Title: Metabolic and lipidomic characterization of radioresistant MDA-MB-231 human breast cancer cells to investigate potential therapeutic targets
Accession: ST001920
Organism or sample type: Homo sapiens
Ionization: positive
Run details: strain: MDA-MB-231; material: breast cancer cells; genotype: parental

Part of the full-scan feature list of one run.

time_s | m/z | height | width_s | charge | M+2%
36 | 615.4 | 1.9e4 | 4 | - | -
36 | 532.1 | 3.0e4 | 6 | - | -
36 | 833.0 | 2.5e4 | 7 | - | -
36 | 773.8 | 1.7e4 | 2 | - | -
36 | 799.8 | 2.7e4 | 5 | - | -
36 | 508.6 | 2.3e4 | 3 | - | -
36 | 721.3 | 2.2e4 | 12 | - | -
36 | 798.3 | 2.0e4 | 2 | - | -
36 | 832.3 | 1.9e4 | 2 | - | -
36 | 1076.6 | 1.7e4 | 2 | - | -
36 | 1170.3 | 1.6e4 | 3 | - | -
37 | 895.4 | 2.8e4 | 8 | - | -
37 | 1034.3 | 2.4e4 | 3 | - | -
37 | 834.0 | 2.2e4 | 7 | - | -
37 | 1039.4 | 1.9e4 | 4 | 1 | -
37 | 721.6 | 1.7e4 | 4 | - | -
37 | 1009.6 | 2.7e4 | 2 | - | -
37 | 1014.6 | 2.3e4 | 3 | - | -
37 | 730.5 | 2.2e4 | 3 | - | -
37 | 819.8 | 3.3e4 | 4 | - | -
37 | 735.4 | 2.1e4 | 2 | - | -
37 | 823.2 | 2.0e4 | 6 | - | -
37 | 687.5 | 2.0e4 | 11 | - | -
37 | 685.1 | 2.1e4 | 2 | - | -
37 | 625.0 | 1.9e4 | 4 | - | -
37 | 783.8 | 2.8e4 | 10 | - | -
37 | 783.0 | 2.1e4 | 1 | - | -
37 | 775.9 | 2.0e4 | 4 | 1 | -
37 | 986.4 | 1.9e4 | 7 | 1 | -
37 | 596.1 | 1.8e4 | 2 | - | -
37 | 676.9 | 1.7e4 | 8 | - | -
37 | 1055.4 | 1.7e4 | 7 | - | -
37 | 509.0 | 1.6e4 | 1 | - | -
37 | 805.0 | 3.4e4 | 13 | - | -
37 | 789.7 | 3.2e4 | 3 | - | -
37 | 703.5 | 2.1e4 | 8 | - | -
37 | 1038.9 | 1.7e4 | 6 | - | -
37 | 562.6 | 1.6e4 | 0 | - | -
37 | 575.9 | 1.9e4 | 4 | - | -
37 | 686.0 | 1.8e4 | 10 | - | -
